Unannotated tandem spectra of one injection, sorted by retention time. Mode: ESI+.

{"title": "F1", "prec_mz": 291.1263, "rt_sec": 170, "msms": [[145.077,292],[146.083,75],[203.120,1000],[204.122,115],[231.115,53]]}

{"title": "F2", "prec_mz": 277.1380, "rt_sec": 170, "msms": [[98.978,74],[119.061,57],[133.076,260],[145.077,1000],[146.081,121],[159.093,199],[231.150,390],[232.155,46],[259.144,47]]}

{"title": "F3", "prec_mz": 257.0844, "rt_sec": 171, "msms": [[95.086,181],[98.974,365],[109.075,151],[114.948,118],[119.060,1000],[120.059,118],[132.070,254],[132.958,326],[133.076,235],[139.040,560],[145.074,136],[146.080,133],[149.024,206],[150.023,127],[150.967,99],[151.041,88],[155.973,92],[159.094,113],[160.075,85],[171.090,206],[175.032,94],[177.008,115],[184.100,92],[197.111,123],[199.118,89],[213.133,111],[221.075,181],[241.135,266]]}

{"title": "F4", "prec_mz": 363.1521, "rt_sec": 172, "msms": [[119.058,69],[132.062,100],[133.017,68],[149.102,73],[173.071,134],[173.107,80],[183.096,68],[214.999,75],[226.066,105],[226.111,82],[229.024,67],[239.220,68],[245.109,157],[255.147,75],[260.176,91],[271.146,67],[277.773,67],[289.158,145],[291.119,71],[298.166,102],[299.100,93],[305.158,1000],[306.166,130],[344.123,155],[345.182,68],[346.141,71],[346.170,68],[361.165,120]]}

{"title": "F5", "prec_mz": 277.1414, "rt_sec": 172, "msms": [[98.975,139],[104.051,177],[114.946,140],[119.062,419],[131.061,194],[132.070,154],[132.958,288],[133.075,829],[134.955,144],[145.077,619],[146.079,177],[149.105,234],[153.089,178],[159.091,438],[171.089,270],[173.106,146],[174.116,144],[183.085,168],[189.141,428],[199.128,217],[201.040,163],[231.151,1000],[232.159,208],[239.155,161],[241.135,187],[245.132,583],[257.127,180],[275.147,149]]}

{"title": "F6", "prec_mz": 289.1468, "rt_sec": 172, "msms": [[111.080,148],[131.061,44],[132.069,179],[133.076,629],[134.082,60],[145.078,225],[146.082,50],[159.089,52],[161.074,47],[171.091,145],[172.099,189],[185.108,528],[186.113,62],[200.133,61],[201.139,67],[203.119,239],[243.151,1000],[244.154,193],[271.144,43],[273.162,50],[287.140,44]]}

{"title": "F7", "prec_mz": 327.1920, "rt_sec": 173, "msms": [[98.976,74],[104.052,158],[115.971,85],[131.060,1000],[132.060,178],[133.082,88],[145.053,80],[145.078,74],[147.004,77],[147.091,74],[159.093,91],[175.086,92],[179.933,106],[181.055,80],[183.041,78],[185.083,76],[190.987,118],[192.926,115],[215.087,81],[223.093,76],[225.132,76],[225.162,76],[231.057,125],[251.148,88],[261.131,76],[265.155,108],[268.956,90],[324.995,76]]}

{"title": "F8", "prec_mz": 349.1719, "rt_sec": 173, "msms": [[99.047,378],[117.070,412],[124.995,454],[133.074,552],[134.056,392],[146.088,713],[149.073,419],[169.036,406],[172.062,412],[175.091,566],[185.110,426],[198.939,392],[213.108,483],[213.138,385],[217.107,371],[225.106,524],[243.148,385],[247.090,378],[247.140,441],[252.107,378],[257.182,392],[289.149,559],[313.151,385],[313.190,664],[315.179,531],[323.044,406],[331.162,489],[347.160,1000]]}

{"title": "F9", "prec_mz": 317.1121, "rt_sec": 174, "msms": [[95.049,296],[109.067,427],[119.059,708],[123.080,375],[129.000,296],[131.088,296],[133.078,887],[137.101,300],[138.029,277],[145.074,798],[146.085,286],[147.090,361],[158.081,333],[173.107,329],[209.097,282],[213.148,338],[223.126,347],[229.124,413],[241.136,385],[245.167,1000],[246.155,286],[255.149,441],[259.115,708],[274.179,272],[291.134,267],[299.119,333],[301.149,460],[315.133,380]]}

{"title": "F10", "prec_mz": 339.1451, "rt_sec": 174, "msms": [[119.061,57],[120.062,56],[131.061,1000],[141.055,73],[143.015,75],[145.076,58],[159.023,63],[163.089,117],[172.999,59],[173.101,89],[177.065,62],[201.107,65],[204.127,64],[213.047,81],[219.077,58],[229.087,59],[238.091,57],[241.046,57],[251.126,92],[252.088,65],[252.139,58],[254.956,60],[265.115,59],[278.908,69],[309.172,105],[309.202,76],[310.165,74],[321.145,68]]}

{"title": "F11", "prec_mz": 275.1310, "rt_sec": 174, "msms": [[118.051,51],[118.064,77],[119.061,54],[131.059,156],[132.068,69],[133.076,343],[144.070,41],[145.076,138],[146.082,48],[149.109,169],[159.092,1000],[160.096,149],[173.073,70],[183.095,82],[189.139,87],[189.162,40],[191.973,43],[197.109,79],[211.126,43],[213.136,58],[215.119,46],[255.151,97],[256.155,44],[257.129,104]]}

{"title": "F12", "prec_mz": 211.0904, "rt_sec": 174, "msms": [[112.988,403],[115.037,432],[120.075,417],[123.027,403],[130.036,417],[131.063,547],[131.952,439],[132.964,504],[145.076,784],[147.076,381],[148.976,417],[149.014,475],[152.047,381],[153.027,396],[157.077,525],[160.926,367],[161.052,424],[164.996,417],[167.064,619],[168.061,389],[171.061,403],[174.126,424],[177.083,381],[183.089,381],[184.100,648],[189.030,389],[194.072,1000],[195.990,403]]}

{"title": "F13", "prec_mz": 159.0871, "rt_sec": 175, "msms": [[60.068,92],[92.048,99],[94.103,97],[102.031,177],[104.052,139],[116.975,115],[118.053,108],[119.059,328],[122.947,97],[129.040,106],[130.041,101],[130.070,101],[131.013,128],[131.060,521],[132.067,1000],[133.076,103],[139.010,94],[139.061,103],[142.051,97],[143.065,297],[144.065,130],[144.087,106],[145.081,272],[146.081,92],[154.059,99],[157.074,137],[159.090,204]]}

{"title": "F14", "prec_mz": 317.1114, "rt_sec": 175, "msms": [[58.896,576],[119.062,648],[128.958,712],[132.065,880],[133.077,592],[139.012,456],[139.040,608],[145.077,976],[147.091,1000],[168.068,496],[172.993,688],[173.113,656],[197.115,488],[219.101,480],[223.086,616],[243.149,496],[244.144,608],[251.090,784],[255.045,456],[277.105,520],[278.088,456],[279.107,456],[281.128,576],[291.127,648],[299.141,656],[300.126,464],[305.136,560],[315.173,496]]}

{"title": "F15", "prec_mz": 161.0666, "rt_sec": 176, "msms": [[92.047,44],[102.031,355],[104.048,139],[116.051,62],[117.049,46],[119.062,61],[120.044,80],[130.040,219],[131.061,941],[132.069,1000],[133.075,144],[142.053,40],[143.062,1000],[144.065,113],[145.076,79],[159.090,42],[161.070,188]]}

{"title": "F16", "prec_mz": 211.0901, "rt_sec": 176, "msms": [[79.909,164],[93.068,173],[98.968,151],[107.083,148],[112.105,164],[119.058,243],[122.091,145],[131.060,350],[131.951,151],[132.960,164],[133.035,151],[138.094,151],[140.054,189],[156.073,164],[158.094,167],[161.076,177],[167.061,316],[168.057,148],[170.067,252],[171.076,164],[173.106,227],[183.078,603],[184.087,1000],[184.121,151],[185.066,259],[194.070,391],[195.074,514],[196.082,215]]}

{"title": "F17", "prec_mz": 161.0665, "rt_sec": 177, "msms": [[102.032,491],[103.038,81],[104.050,100],[106.066,53],[116.049,130],[117.046,98],[119.059,156],[120.045,53],[121.003,42],[130.040,391],[131.061,801],[132.068,1000],[133.013,45],[133.072,176],[142.052,47],[143.061,835],[144.067,140],[145.039,149],[145.077,196],[146.043,53],[146.084,73]]}

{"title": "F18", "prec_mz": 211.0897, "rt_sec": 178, "msms": [[98.066,125],[130.965,174],[131.065,213],[132.068,284],[132.962,127],[133.078,218],[136.998,141],[140.063,174],[142.960,127],[144.066,130],[145.084,136],[148.973,125],[149.018,121],[149.107,147],[157.073,365],[157.093,125],[167.061,444],[168.068,174],[170.073,171],[182.095,127],[183.085,310],[184.088,1000],[185.086,193],[191.936,127],[194.071,549],[195.080,253],[201.108,169],[207.032,125]]}

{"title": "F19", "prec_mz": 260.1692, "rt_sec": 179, "msms": [[98.975,42],[131.060,94],[132.068,288],[133.073,51],[145.076,139],[215.156,384],[216.160,51],[243.151,1000],[244.154,135]]}

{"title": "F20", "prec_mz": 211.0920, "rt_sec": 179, "msms": [[140.051,108],[143.060,68],[144.069,44],[157.075,136],[167.060,419],[168.067,128],[170.072,148],[171.080,56],[182.074,40],[183.080,208],[184.088,1000],[185.091,136],[193.063,58],[194.073,716],[195.079,411],[196.080,62]]}

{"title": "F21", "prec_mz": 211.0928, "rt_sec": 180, "msms": [[140.049,125],[143.062,72],[144.067,44],[157.076,114],[167.061,435],[168.068,90],[170.073,132],[171.078,63],[182.072,46],[183.080,189],[184.089,1000],[185.090,104],[193.064,55],[194.072,842],[195.079,427],[196.080,78]]}

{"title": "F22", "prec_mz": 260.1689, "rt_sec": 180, "msms": [[98.973,100],[114.962,40],[116.986,41],[119.062,105],[123.083,42],[131.062,194],[132.069,290],[133.072,70],[135.091,121],[145.075,120],[146.081,88],[157.079,44],[158.999,56],[159.093,99],[171.093,64],[173.076,56],[185.109,40],[187.123,147],[215.155,466],[216.154,86],[241.135,58],[242.136,72],[243.150,1000],[244.151,208]]}

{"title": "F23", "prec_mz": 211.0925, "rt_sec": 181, "msms": [[140.050,79],[143.061,48],[157.078,139],[167.061,348],[168.067,101],[170.072,105],[171.080,54],[182.072,41],[183.081,229],[184.088,1000],[185.090,111],[193.064,63],[194.073,709],[195.078,391],[196.079,55]]}

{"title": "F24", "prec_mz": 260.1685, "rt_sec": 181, "msms": [[98.975,922],[118.065,226],[119.060,272],[131.060,243],[132.070,602],[135.092,515],[139.999,391],[145.076,451],[159.056,187],[159.091,296],[171.095,201],[172.096,223],[173.068,233],[173.107,352],[175.087,180],[177.006,233],[183.090,262],[184.098,228],[185.112,318],[211.127,255],[213.139,495],[215.157,687],[216.156,194],[227.146,204],[241.136,235],[243.148,1000],[244.150,328],[245.156,182]]}

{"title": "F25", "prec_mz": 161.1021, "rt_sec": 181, "msms": [[45.025,90],[73.961,78],[75.944,88],[90.039,75],[92.997,93],[96.996,92],[102.035,118],[108.038,82],[109.018,82],[109.105,90],[116.046,80],[116.928,95],[118.071,75],[119.061,290],[120.067,93],[130.050,107],[131.062,484],[131.903,77],[132.068,1000],[133.070,176],[133.973,84],[143.062,228],[145.010,131],[145.055,116],[145.079,93],[146.082,123],[154.069,77],[159.092,172]]}

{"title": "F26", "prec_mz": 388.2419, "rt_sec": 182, "msms": [[98.972,174],[133.086,1000],[134.084,181],[135.083,126],[137.091,133],[154.129,138],[169.087,202],[177.113,530],[180.096,135],[180.134,145],[181.120,138],[187.842,131],[193.012,142],[201.068,335],[215.125,158],[232.053,161],[243.053,167],[246.022,131],[255.153,133],[276.010,172],[277.137,147],[283.184,355],[293.063,186],[327.207,167],[356.214,133],[371.229,424],[373.194,145],[377.125,161]]}

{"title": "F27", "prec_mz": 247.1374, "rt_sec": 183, "msms": [[119.059,43],[131.061,193],[132.068,606],[133.075,137],[145.077,248],[146.083,61],[158.086,53],[159.092,60],[171.090,48],[172.102,53],[187.124,72],[201.140,618],[202.144,74],[229.135,1000],[230.137,156]]}

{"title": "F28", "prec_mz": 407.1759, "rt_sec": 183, "msms": [[126.020,52],[132.069,78],[133.074,76],[167.072,53],[169.087,65],[194.077,56],[220.108,53],[221.115,64],[225.052,68],[239.137,67],[249.000,54],[253.105,68],[274.149,53],[275.105,64],[279.154,53],[316.207,55],[317.182,98],[319.191,76],[333.181,60],[345.193,56],[348.158,59],[349.133,58],[349.185,1000],[349.974,56],[350.193,71],[351.190,57],[353.177,58],[405.162,114]]}

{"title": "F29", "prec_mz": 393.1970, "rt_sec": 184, "msms": [[139.982,91],[145.080,102],[161.099,78],[169.084,93],[183.026,78],[183.086,74],[187.089,88],[191.069,1000],[192.071,96],[193.099,142],[209.078,277],[209.115,444],[210.082,84],[212.006,83],[217.101,97],[223.137,82],[226.034,76],[229.129,89],[253.070,94],[255.131,82],[265.166,89],[270.101,79],[272.033,101],[284.116,79],[311.029,98],[340.107,89],[385.995,79],[391.176,364]]}

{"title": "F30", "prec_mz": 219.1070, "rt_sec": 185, "msms": [[131.060,229],[132.068,243],[133.077,1000],[134.080,56],[145.077,365],[146.084,189],[157.077,78],[173.109,471],[201.104,129]]}

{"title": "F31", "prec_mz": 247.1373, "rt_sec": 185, "msms": [[119.060,81],[131.061,222],[132.069,627],[133.072,113],[145.077,354],[146.084,122],[147.090,57],[158.085,73],[159.091,83],[171.094,63],[172.097,51],[173.105,49],[185.107,58],[187.125,229],[201.103,49],[201.140,565],[202.145,85],[227.156,43],[229.134,1000],[229.168,133],[230.137,149],[245.166,134]]}

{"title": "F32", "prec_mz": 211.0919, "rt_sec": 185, "msms": [[61.930,49],[93.979,48],[105.077,49],[116.059,74],[119.057,59],[123.079,70],[130.965,70],[134.074,50],[137.082,92],[143.057,65],[144.068,64],[150.087,64],[152.078,52],[153.046,101],[156.067,106],[157.077,120],[164.106,62],[167.062,316],[168.069,188],[170.074,101],[171.082,85],[182.072,147],[183.079,181],[184.087,1000],[185.091,127],[194.073,628],[195.079,322],[196.082,63]]}

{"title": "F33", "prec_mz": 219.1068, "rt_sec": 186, "msms": [[45.991,50],[89.113,44],[91.049,83],[92.049,45],[98.975,175],[104.051,84],[106.065,61],[119.058,99],[121.081,46],[124.043,46],[127.900,46],[131.061,344],[132.069,335],[133.076,1000],[134.079,90],[145.040,62],[145.075,419],[146.083,208],[147.085,68],[157.077,163],[158.083,122],[159.091,63],[172.102,70],[173.109,577],[174.112,205],[177.019,47],[187.129,51],[201.104,158]]}

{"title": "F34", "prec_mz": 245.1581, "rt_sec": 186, "msms": [[102.968,62],[119.061,179],[131.062,77],[132.067,167],[145.077,1000],[146.085,949],[147.089,136],[148.089,41],[159.059,45],[159.093,310],[160.100,68],[171.093,59],[172.098,121],[184.102,75],[185.109,85],[186.111,43],[187.124,402],[188.127,52],[197.103,80],[199.120,40],[201.139,53],[202.145,53],[203.156,98],[211.124,43],[227.155,203],[229.135,124]]}

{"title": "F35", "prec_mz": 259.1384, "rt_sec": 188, "msms": [[85.983,149],[98.974,600],[112.085,178],[119.061,398],[131.059,463],[132.067,1000],[132.959,180],[133.076,323],[145.077,547],[146.084,471],[149.093,222],[159.092,233],[171.092,290],[172.095,182],[173.103,182],[174.107,149],[177.008,167],[183.091,178],[185.112,153],[189.136,206],[199.123,151],[201.102,349],[213.141,492],[215.154,220],[223.126,194],[241.136,588],[243.151,822],[244.150,225]]}

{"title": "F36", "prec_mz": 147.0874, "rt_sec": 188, "msms": [[119.060,116],[131.061,666],[132.068,1000],[133.070,51]]}

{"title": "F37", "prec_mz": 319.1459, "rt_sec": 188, "msms": [[104.050,111],[131.060,1000],[132.066,108],[133.079,61],[145.076,46],[146.082,65],[159.089,126],[189.104,58],[201.104,54],[299.175,65],[317.161,69]]}

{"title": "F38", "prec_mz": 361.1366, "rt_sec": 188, "msms": [[131.057,144],[132.068,100],[137.059,68],[145.075,116],[157.072,98],[159.089,88],[173.108,91],[189.108,97],[189.147,73],[192.090,68],[198.100,105],[203.117,87],[213.138,93],[213.998,79],[244.996,73],[248.116,68],[263.131,138],[273.160,1000],[274.168,188],[275.173,197],[288.115,74],[296.136,84],[301.157,154],[303.143,152],[325.193,136],[343.164,75],[343.207,112],[344.207,72]]}

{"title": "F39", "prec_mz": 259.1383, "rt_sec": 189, "msms": [[98.974,743],[125.063,175],[131.059,480],[132.070,1000],[133.076,569],[145.076,557],[146.085,513],[147.090,218],[159.004,189],[159.093,187],[160.094,185],[171.092,168],[172.101,230],[173.072,166],[173.102,172],[199.089,281],[200.092,331],[200.120,415],[201.104,345],[212.121,168],[213.138,554],[215.153,444],[216.158,162],[223.120,339],[241.135,593],[243.117,244],[243.150,429],[244.159,277]]}

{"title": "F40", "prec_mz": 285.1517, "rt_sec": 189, "msms": [[107.087,159],[119.062,120],[131.948,82],[132.070,132],[148.103,69],[156.997,92],[163.036,72],[164.121,69],[172.993,74],[175.091,81],[184.105,73],[195.094,106],[197.104,127],[199.122,80],[209.107,311],[210.116,158],[211.103,105],[223.102,82],[223.123,78],[224.127,74],[225.140,1000],[226.141,303],[227.121,69],[237.102,91],[245.171,81],[269.168,92],[270.124,74],[283.150,86]]}

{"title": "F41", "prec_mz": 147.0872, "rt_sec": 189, "msms": [[104.048,75],[119.059,52],[131.060,538],[132.069,1000],[133.071,156]]}

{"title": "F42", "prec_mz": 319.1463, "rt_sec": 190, "msms": [[109.067,41],[131.060,1000],[132.069,105],[133.079,43],[145.073,83],[148.058,49],[157.076,55],[159.089,103],[171.098,109],[173.069,48],[183.089,51],[189.106,88],[197.108,57],[199.123,47],[201.103,79],[255.187,41],[283.179,76],[285.116,44],[299.175,52],[301.157,41],[301.188,47]]}

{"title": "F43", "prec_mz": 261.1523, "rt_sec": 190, "msms": [[98.974,1000],[119.063,214],[123.080,332],[131.058,631],[132.067,658],[133.075,397],[145.078,799],[146.085,435],[147.091,234],[158.997,193],[159.094,216],[171.094,261],[173.100,181],[177.007,191],[183.094,224],[185.104,186],[186.105,334],[197.110,208],[200.119,347],[212.124,249],[213.144,314],[215.157,226],[241.130,457],[242.162,415],[243.125,191],[243.151,729],[244.129,246],[244.153,231]]}

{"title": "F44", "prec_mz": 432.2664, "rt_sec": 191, "msms": [[54.022,104],[107.095,118],[131.070,137],[133.086,1000],[134.092,106],[149.073,116],[164.917,106],[169.087,146],[172.992,121],[177.113,672],[183.084,133],[189.061,173],[190.014,131],[191.113,121],[221.138,416],[222.148,137],[228.074,127],[238.114,142],[269.093,165],[270.115,102],[283.167,121],[291.097,112],[298.983,121],[324.102,112],[371.224,152],[415.250,351],[416.243,114],[416.949,110]]}

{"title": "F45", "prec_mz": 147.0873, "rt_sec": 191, "msms": [[119.061,125],[131.061,439],[132.068,1000],[133.071,121]]}

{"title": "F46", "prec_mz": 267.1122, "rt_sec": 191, "msms": [[96.066,460],[105.059,438],[117.059,416],[132.068,701],[139.079,438],[142.013,387],[145.072,387],[146.090,409],[148.939,416],[150.047,460],[153.030,825],[161.063,438],[161.093,562],[163.023,482],[171.093,387],[173.070,525],[177.936,445],[183.097,409],[185.053,394],[191.068,642],[211.110,387],[223.066,431],[223.113,424],[227.938,460],[233.093,387],[249.114,1000],[250.104,562],[263.111,431]]}

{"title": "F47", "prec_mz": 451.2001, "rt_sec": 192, "msms": [[145.081,58],[158.099,63],[178.996,61],[210.110,66],[216.214,54],[223.093,87],[225.106,67],[241.082,74],[246.078,55],[267.119,328],[268.129,76],[273.109,60],[278.101,56],[281.031,57],[291.119,96],[301.109,57],[317.136,84],[319.123,77],[342.121,56],[350.186,78],[358.183,57],[362.107,56],[391.176,80],[393.211,1000],[394.214,203],[395.225,108],[407.181,70],[449.191,89]]}

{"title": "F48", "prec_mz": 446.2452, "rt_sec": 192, "msms": [[103.039,1000],[108.044,170],[133.086,316],[147.069,157],[161.068,239],[177.115,263],[189.062,152],[191.094,154],[201.087,157],[221.129,154],[230.012,176],[235.094,199],[236.139,162],[241.081,157],[249.112,173],[251.112,199],[256.123,168],[257.071,152],[263.150,154],[264.116,157],[267.122,489],[307.171,239],[326.114,157],[331.827,152],[339.204,192],[355.201,202],[357.215,218],[359.062,178]]}

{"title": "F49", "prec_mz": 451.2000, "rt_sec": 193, "msms": [[101.970,104],[133.078,111],[139.991,111],[145.075,186],[176.015,96],[187.123,101],[191.065,116],[196.080,107],[208.073,92],[210.068,107],[215.067,109],[220.085,102],[235.106,97],[237.114,116],[267.121,290],[333.143,109],[350.190,97],[357.209,94],[359.098,121],[377.132,119],[379.223,183],[385.086,97],[391.174,136],[391.221,146],[393.210,1000],[394.210,218],[439.460,109],[449.185,372]]}

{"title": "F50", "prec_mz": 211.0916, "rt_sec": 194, "msms": [[55.919,134],[109.063,160],[124.076,143],[127.965,143],[130.964,204],[131.061,510],[132.066,228],[132.092,153],[133.104,141],[144.047,136],[144.068,170],[146.094,138],[147.014,153],[151.109,143],[163.056,141],[167.060,350],[168.068,226],[169.081,255],[170.068,294],[182.072,184],[183.082,274],[184.087,1000],[185.087,197],[188.117,158],[194.075,425],[195.083,556],[196.079,316],[209.106,801]]}

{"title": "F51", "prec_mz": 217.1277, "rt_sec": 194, "msms": [[98.974,158],[99.078,77],[114.946,137],[118.049,119],[119.061,1000],[131.061,149],[131.951,87],[132.070,284],[132.958,290],[133.074,264],[133.960,100],[134.024,56],[134.080,67],[142.954,139],[145.077,263],[146.079,125],[150.967,94],[157.073,61],[158.085,102],[159.091,165],[168.065,70],[171.087,67],[172.071,50],[172.103,69],[173.106,91],[174.990,50],[184.116,51],[187.125,97]]}

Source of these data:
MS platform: impact
Preparation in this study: Sea surface water extracted on C18 or carbon solid phase; aerosol collected as sea spray; injections of 5-20 uL; reversed-phase LC on Bruker maXis Impact QTOF.
Run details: material: sea spray aerosol; extract: aerosol headspace collection; method: injection 10 uL
Project: CAICE CARB C18 Aerosol Headspace Samples Maxis Impact LCMS Runs
